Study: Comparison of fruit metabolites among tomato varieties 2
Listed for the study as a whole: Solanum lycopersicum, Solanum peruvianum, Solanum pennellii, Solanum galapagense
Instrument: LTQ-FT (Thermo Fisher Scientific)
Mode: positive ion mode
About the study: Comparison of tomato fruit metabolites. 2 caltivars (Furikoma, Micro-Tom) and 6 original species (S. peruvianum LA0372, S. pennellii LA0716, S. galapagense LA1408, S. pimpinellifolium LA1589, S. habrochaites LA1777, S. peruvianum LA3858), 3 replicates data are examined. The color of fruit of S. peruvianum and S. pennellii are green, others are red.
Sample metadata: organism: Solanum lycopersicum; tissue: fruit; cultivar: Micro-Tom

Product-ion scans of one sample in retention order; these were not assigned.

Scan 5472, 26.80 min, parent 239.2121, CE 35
Mass = 86.9922, 89.0762, 94.9199, 108.9849, 114.0035, 123.1547, 136.1571, 137.1464, 145.1272, 151.0311, 154.8948, 164.1310, 168.0085, 169.1693, 176.1451, 177.1289, 182.0347, 195.1416, 196.1268, 197.1814, 198.0647, 202.9084, 204.0484, 205.9834, 209.1911, 211.2210, 221.2204, 222.2087, 223.1948, 224.2667, 227.2092, 229.7475
Height = 7, 8, 10, 27, 7, 8, 5, 12, 9, 7, 17, 9, 27, 24, 5, 21, 13, 31, 7, 23, 36, 32, 29, 7, 8, 54, 100, 11, 6, 38, 4, 10

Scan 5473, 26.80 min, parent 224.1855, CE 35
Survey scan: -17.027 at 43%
Mass = 153.1423, 159.1538, 160.1095, 161.0417, 167.9509, 178.2058, 182.9814, 189.0524, 190.1161, 192.0213, 192.9681, 196.0667, 197.0062, 200.9896, 206.1697, 207.1134, 207.9823, 209.1754, 209.9338
Height = 3, 2, 3, 9, 4, 3, 6, 6, 2, 6, 4, 12, 5, 3, 10, 100, 29, 3, 4

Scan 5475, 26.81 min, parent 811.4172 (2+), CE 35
Mass = 308.2675, 666.2346, 667.0276, 671.5463, 680.2794, 680.9681, 723.0198, 727.8350, 728.6158, 736.7881, 737.4705, 780.2368, 788.5516, 793.5824, 801.9707, 994.5117, 995.4484, 1065.7574, 1066.5593, 1067.5244, 1164.4469, 1165.5657, 1166.6536, 1221.4008, 1222.4885, 1223.6060
Height = 3, 11, 2, 2, 51, 18, 16, 4, 3, 100, 40, 2, 18, 8, 3, 2, 5, 5, 7, 2, 8, 16, 5, 4, 9, 3

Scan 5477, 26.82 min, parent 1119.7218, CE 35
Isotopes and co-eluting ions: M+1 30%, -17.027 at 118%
Mass = 383.0066, 475.2853, 484.9955, 505.2113, 538.9429, 679.0566, 705.5220, 715.1226, 751.3619, 777.5988, 786.1681, 793.0530, 795.4159, 822.3182, 857.4180, 955.6768, 957.1504, 957.7689, 959.2792, 962.0955, 963.3501, 974.6630, 1015.1752, 1057.3879, 1065.1533, 1075.1603, 1083.5789, 1101.7432
Height = 11, 13, 3, 5, 3, 2, 5, 5, 3, 7, 5, 14, 56, 6, 5, 11, 100, 4, 16, 8, 5, 12, 3, 3, 2, 28, 4, 16

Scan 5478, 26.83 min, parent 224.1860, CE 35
Mass = 153.1998, 161.1658, 169.9057, 178.0350, 179.9268, 182.0622, 183.0151, 187.0207, 188.1559, 189.0787, 190.0281, 191.1771, 196.1278, 201.9147, 206.1637, 207.0904, 208.0635
Height = 4, 5, 3, 3, 3, 3, 42, 4, 5, 3, 2, 3, 7, 3, 14, 100, 49

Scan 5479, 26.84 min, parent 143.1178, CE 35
Mass = 69.0544, 83.0839, 102.1097, 115.1188, 125.0889, 133.9737
Height = 3, 2, 31, 3, 100, 4

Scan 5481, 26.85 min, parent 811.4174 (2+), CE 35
Mass = 665.7474, 666.5349, 680.4033, 681.5141, 722.9799, 727.7813, 728.5614, 736.9403, 737.9926, 788.3187, 789.0617, 793.7980, 802.0641, 995.3399, 1065.5164, 1066.4905, 1067.5463, 1164.6187, 1165.5737, 1166.6235, 1222.6156
Height = 3, 11, 52, 3, 15, 3, 5, 100, 4, 14, 7, 7, 4, 4, 3, 5, 2, 9, 16, 6, 7

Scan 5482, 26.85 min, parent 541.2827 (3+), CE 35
Mass = 456.2817, 482.1873, 491.3676, 497.9163, 509.7416, 525.5222, 583.0427, 626.3472, 679.7902, 680.4418, 736.2173, 736.9130, 808.4183
Height = 2, 6, 28, 9, 23, 11, 4, 3, 4, 4, 100, 100, 3

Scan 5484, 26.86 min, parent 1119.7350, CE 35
Mass = 462.2870, 612.1785, 672.5983, 682.9194, 723.3826, 733.3352, 734.4034, 751.4952, 758.7207, 777.2535, 778.0360, 794.3508, 795.3788, 835.1858, 856.8784, 860.2839, 861.5776, 895.2013, 913.4344, 921.6346, 939.4576, 954.3091, 957.2632, 999.8003, 1001.1284, 1019.6638, 1027.3633, 1047.1163, 1059.9288, 1070.9160, 1075.2667, 1083.5391, 1084.4703, 1101.4534
Height = 7, 2, 9, 4, 6, 2, 5, 18, 6, 20, 2, 6, 99, 7, 7, 3, 3, 7, 9, 7, 15, 7, 100, 6, 5, 4, 3, 6, 13, 12, 18, 8, 2, 50

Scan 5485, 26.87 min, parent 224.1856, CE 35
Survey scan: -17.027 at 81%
Mass = 153.1332, 178.2202, 183.0546, 188.0950, 189.0554, 190.1243, 193.1287, 207.0797, 208.0760
Height = 3, 5, 22, 2, 4, 3, 4, 100, 54

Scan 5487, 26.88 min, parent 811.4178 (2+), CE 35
Mass = 308.2254, 456.1849, 665.7910, 666.5172, 671.6016, 680.2261, 680.9685, 722.7680, 723.5121, 728.0101, 736.7649, 737.5582, 788.4647, 793.3610, 793.9764, 801.8301, 994.3626, 995.3629, 1065.3818, 1066.4275, 1067.4713, 1164.4644, 1165.4700, 1166.5466, 1221.4104, 1222.4636, 1223.5612
Height = 3, 2, 2, 13, 3, 48, 16, 12, 5, 6, 100, 34, 22, 3, 6, 3, 2, 3, 4, 8, 2, 9, 20, 5, 3, 8, 4

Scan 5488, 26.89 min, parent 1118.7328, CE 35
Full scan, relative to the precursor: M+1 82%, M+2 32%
Mass = 459.1520, 647.9646, 774.9453, 793.7902, 794.4507, 857.9384, 884.1556, 901.3975, 920.4004, 938.3755, 955.2576, 956.3774, 978.6230, 1046.1863, 1068.3649, 1074.1885, 1086.3628
Height = 8, 13, 3, 14, 30, 4, 51, 7, 14, 18, 8, 100, 8, 14, 12, 7, 5

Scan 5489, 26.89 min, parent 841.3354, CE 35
Mass = 337.0151, 401.1963, 626.1280, 629.2125, 647.2498, 652.1138, 670.0459, 684.1861, 749.3304, 765.1942, 773.2396, 791.1141, 805.3851, 809.2271, 823.1026
Height = 2, 4, 33, 4, 10, 38, 5, 61, 3, 3, 4, 13, 3, 100, 6

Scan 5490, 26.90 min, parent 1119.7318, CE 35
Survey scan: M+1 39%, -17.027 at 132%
Mass = 351.3028, 401.3348, 520.8424, 598.1816, 630.6082, 638.4396, 646.6766, 674.5073, 690.3574, 708.2957, 717.2098, 733.2789, 751.5028, 792.1782, 794.3422, 795.5046, 810.4398, 834.7491, 835.3879, 837.7883, 857.3210, 859.4757, 863.2992, 885.4266, 893.4459, 913.2946, 939.4127, 955.3981, 957.1674, 957.8466, 1039.5684, 1075.3813, 1083.2885, 1101.2915
Height = 3, 8, 5, 5, 3, 7, 12, 5, 3, 13, 5, 7, 6, 5, 15, 57, 10, 3, 11, 3, 5, 6, 7, 7, 3, 8, 34, 4, 100, 3, 5, 12, 6, 13

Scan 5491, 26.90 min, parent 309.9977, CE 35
Mass = 174.9752, 176.9515, 178.1476, 180.1485, 202.0490, 204.0124, 208.1716, 209.1853, 211.1840, 225.0587, 240.0725, 244.0009, 245.9770, 247.1763, 267.9052, 282.0146
Height = 2, 5, 3, 2, 10, 18, 5, 6, 2, 2, 2, 26, 57, 9, 39, 100

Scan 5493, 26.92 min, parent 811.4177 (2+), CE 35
Mass = 308.2483, 666.2051, 666.9499, 680.2527, 681.0627, 722.8204, 723.4655, 728.2543, 736.9297, 737.8967, 780.2568, 788.3204, 788.9985, 793.6779, 794.4643, 802.0569, 994.4748, 995.5867, 1065.3453, 1066.5039, 1164.5454, 1165.5665, 1166.5505, 1221.7522, 1222.7119
Height = 2, 11, 5, 45, 11, 8, 5, 4, 100, 7, 2, 14, 6, 8, 2, 4, 3, 3, 2, 7, 8, 15, 4, 5, 7

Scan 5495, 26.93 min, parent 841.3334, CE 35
Mass = 337.1312, 401.2227, 626.2764, 629.2797, 647.3062, 652.1641, 669.9811, 684.0922, 749.1794, 765.2681, 773.0353, 791.1533, 805.1583, 809.2427, 823.2573
Height = 2, 5, 32, 5, 7, 48, 9, 59, 3, 7, 3, 17, 5, 100, 8

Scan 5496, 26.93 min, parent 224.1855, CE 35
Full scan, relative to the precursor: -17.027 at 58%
Mass = 153.1803, 159.0855, 160.0367, 161.0074, 165.0582, 168.1331, 174.0657, 177.9251, 180.1171, 182.0728, 182.9525, 188.1584, 189.0198, 189.9327, 191.1420, 192.2234, 193.0986, 195.1568, 195.9736, 197.0114, 198.0724, 206.0660, 207.1281, 208.0618
Height = 9, 15, 4, 16, 2, 4, 12, 3, 7, 8, 13, 13, 8, 3, 6, 13, 3, 5, 4, 10, 5, 7, 100, 37

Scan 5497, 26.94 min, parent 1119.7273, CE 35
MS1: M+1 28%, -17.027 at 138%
Mass = 568.1462, 594.7323, 602.5798, 615.3021, 655.1565, 672.6782, 695.3153, 704.1423, 718.3430, 775.4207, 776.0496, 793.5528, 794.3139, 795.2613, 921.0277, 939.4103, 955.7086, 957.3640, 974.9484, 977.7832, 1019.2939, 1057.3220, 1083.2273, 1098.3223, 1101.2318
Height = 8, 4, 5, 4, 3, 2, 19, 9, 5, 4, 5, 18, 15, 58, 3, 4, 4, 100, 8, 2, 5, 7, 14, 6, 63

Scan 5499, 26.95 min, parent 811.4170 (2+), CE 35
Mass = 308.2483, 538.2546, 666.3928, 680.2612, 680.9630, 722.8216, 723.6223, 727.8137, 728.4560, 736.7328, 737.4496, 780.1555, 788.4720, 789.4548, 793.7067, 794.5419, 802.0938, 994.5457, 995.4756, 1065.5100, 1066.5012, 1067.5690, 1164.5028, 1165.4503, 1166.4514, 1221.5702, 1222.5144, 1223.5159, 1359.6288
Height = 3, 2, 16, 56, 16, 12, 5, 4, 4, 100, 39, 2, 26, 4, 14, 3, 4, 4, 4, 4, 10, 3, 6, 21, 8, 3, 7, 3, 2

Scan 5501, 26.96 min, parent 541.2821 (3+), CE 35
Mass = 491.3181, 497.8530, 509.6498, 525.7068, 680.0457, 736.5386, 737.4108
Height = 12, 3, 10, 4, 5, 100, 3

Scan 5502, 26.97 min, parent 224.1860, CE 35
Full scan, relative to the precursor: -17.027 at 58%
Mass = 95.1331, 139.0757, 159.9309, 161.0630, 164.1115, 168.0206, 177.9888, 183.0464, 188.2110, 189.0943, 190.0259, 192.0256, 196.1625, 197.0803, 206.0393, 207.1167, 208.1865, 209.0512
Height = 2, 2, 3, 2, 3, 3, 10, 25, 2, 2, 3, 8, 8, 4, 8, 100, 49, 2

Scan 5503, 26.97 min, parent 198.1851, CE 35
Mass = 67.0639, 70.0173, 79.1073, 81.9672, 83.0746, 86.1210, 88.1145, 90.9569, 93.1125, 99.1327, 109.1259, 110.1233, 111.1473, 114.0434, 126.0977, 137.1626, 139.1196, 140.1354, 142.1316, 152.1081, 163.1561, 170.0172, 180.1894
Height = 24, 3, 26, 5, 100, 21, 4, 3, 32, 3, 17, 7, 46, 29, 3, 3, 9, 6, 18, 2, 14, 4, 18

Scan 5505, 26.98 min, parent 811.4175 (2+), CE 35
Mass = 666.2357, 666.9139, 679.8091, 680.4518, 681.3529, 722.7758, 723.4723, 728.0949, 736.7745, 737.4640, 788.4890, 789.4246, 793.2742, 794.0513, 802.1591, 994.3796, 995.3684, 1065.4059, 1066.3765, 1067.3402, 1164.6091, 1165.5625, 1166.5232, 1221.5137, 1222.5586, 1223.5938, 1359.6409
Height = 15, 2, 10, 55, 3, 11, 6, 5, 100, 31, 24, 3, 6, 9, 5, 2, 4, 4, 7, 3, 12, 13, 7, 4, 7, 3, 2

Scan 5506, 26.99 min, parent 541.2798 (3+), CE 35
Mass = 491.3536, 497.7571, 509.6350, 525.6086, 680.0507, 736.5327, 737.4354
Height = 13, 3, 9, 7, 3, 100, 3

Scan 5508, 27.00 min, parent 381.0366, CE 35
Mass = 311.9023, 312.9659
Height = 32, 100

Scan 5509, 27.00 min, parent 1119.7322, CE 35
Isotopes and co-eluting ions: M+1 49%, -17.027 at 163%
Mass = 588.0293, 643.4156, 696.9162, 777.6895, 794.1909, 795.3770, 817.4825, 857.1562, 885.7595, 926.0824, 939.5349, 945.4590, 956.3455, 957.3950, 1083.5361, 1101.4170
Height = 8, 36, 10, 28, 19, 85, 14, 18, 27, 24, 97, 10, 10, 92, 14, 100

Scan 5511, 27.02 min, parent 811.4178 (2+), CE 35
Mass = 308.2108, 439.1598, 456.2969, 666.3607, 680.3672, 681.4548, 722.8022, 723.4818, 727.7108, 728.4429, 736.9240, 737.9250, 780.6757, 788.5573, 789.5545, 793.7191, 794.5612, 802.1180, 994.4910, 995.3990, 1065.5081, 1066.4523, 1164.5173, 1165.5532, 1166.5312, 1221.7736, 1222.5427, 1223.5110
Height = 3, 2, 2, 18, 60, 2, 12, 4, 3, 4, 100, 5, 3, 24, 2, 9, 2, 6, 3, 2, 3, 6, 9, 20, 5, 3, 8, 3

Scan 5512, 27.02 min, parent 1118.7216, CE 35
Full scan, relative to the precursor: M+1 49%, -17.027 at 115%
Mass = 507.3054, 593.5300, 654.9780, 775.5206, 776.5558, 794.4528, 828.1368, 883.8938, 956.2843, 997.8435, 1012.3103, 1017.0326, 1035.2899
Height = 44, 22, 24, 14, 19, 100, 30, 39, 35, 17, 14, 15, 74

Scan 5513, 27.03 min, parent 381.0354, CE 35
Mass = 312.0065, 312.9963
Height = 29, 100

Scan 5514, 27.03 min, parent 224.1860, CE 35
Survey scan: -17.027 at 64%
Mass = 160.9029, 177.0598, 178.2135, 180.1771, 183.0375, 193.1348, 195.9876, 197.0188, 206.2457, 207.0952, 208.1337, 210.0212
Height = 3, 2, 4, 3, 17, 2, 3, 13, 17, 100, 74, 4

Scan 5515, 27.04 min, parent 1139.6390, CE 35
Mass = 1010.4430, 1053.6383, 1081.5546, 1082.5291, 1111.6050, 1121.5444
Height = 5, 3, 100, 2, 3, 40

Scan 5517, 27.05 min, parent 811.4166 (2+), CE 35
Mass = 666.2225, 666.8767, 680.4094, 681.4642, 722.7758, 723.4528, 728.2101, 736.7426, 737.4619, 788.5408, 793.2507, 794.0306, 801.9278, 995.4941, 1065.4204, 1066.4293, 1164.5250, 1165.5253, 1166.4601, 1221.4835, 1222.4277, 1223.5831
Height = 11, 4, 70, 4, 12, 5, 5, 100, 30, 25, 7, 9, 4, 5, 4, 10, 9, 16, 6, 2, 9, 3

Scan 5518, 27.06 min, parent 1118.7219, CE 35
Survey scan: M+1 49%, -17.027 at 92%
Mass = 584.4401, 716.3746, 793.2472, 794.4600, 906.1597, 956.3324, 964.5768
Height = 30, 52, 42, 100, 46, 32, 35

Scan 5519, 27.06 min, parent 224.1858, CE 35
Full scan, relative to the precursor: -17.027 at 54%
Mass = 154.0832, 161.1111, 165.1606, 177.1132, 178.1345, 182.1613, 183.0302, 186.9471, 188.1913, 189.0262, 189.8874, 192.0781, 192.9754, 196.1498, 196.9827, 206.1860, 207.2138, 208.2321
Height = 3, 10, 2, 3, 7, 3, 16, 7, 10, 2, 5, 5, 7, 5, 11, 17, 100, 36

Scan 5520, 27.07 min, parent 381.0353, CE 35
Mass = 312.0604, 313.0125
Height = 36, 100

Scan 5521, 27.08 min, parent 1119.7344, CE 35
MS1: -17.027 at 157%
Mass = 655.3372, 683.3675, 777.7795, 793.4901, 795.6711, 800.3914, 811.0115, 828.4510, 861.7091, 902.7324, 942.6299, 957.4365, 1045.2384, 1075.6981, 1101.5007
Height = 46, 18, 22, 21, 10, 30, 32, 100, 14, 20, 72, 34, 33, 35, 29

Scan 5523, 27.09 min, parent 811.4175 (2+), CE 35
Mass = 308.1112, 666.3677, 680.2100, 681.0546, 722.7848, 723.5328, 727.9993, 736.8172, 737.5045, 788.5569, 793.6909, 794.5951, 994.4449, 995.4842, 1065.5320, 1066.4415, 1067.5038, 1164.6250, 1165.5391, 1166.4197, 1221.5688, 1222.4800, 1223.6208
Height = 3, 17, 44, 15, 10, 5, 6, 100, 23, 27, 14, 3, 2, 3, 5, 7, 3, 9, 14, 6, 4, 7, 2

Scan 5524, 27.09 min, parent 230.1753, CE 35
Mass = 212.1655
Height = 100

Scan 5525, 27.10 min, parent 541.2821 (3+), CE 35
Mass = 491.3847, 497.9350, 509.6802, 525.7349, 680.0136, 736.4955
Height = 13, 3, 8, 4, 4, 100
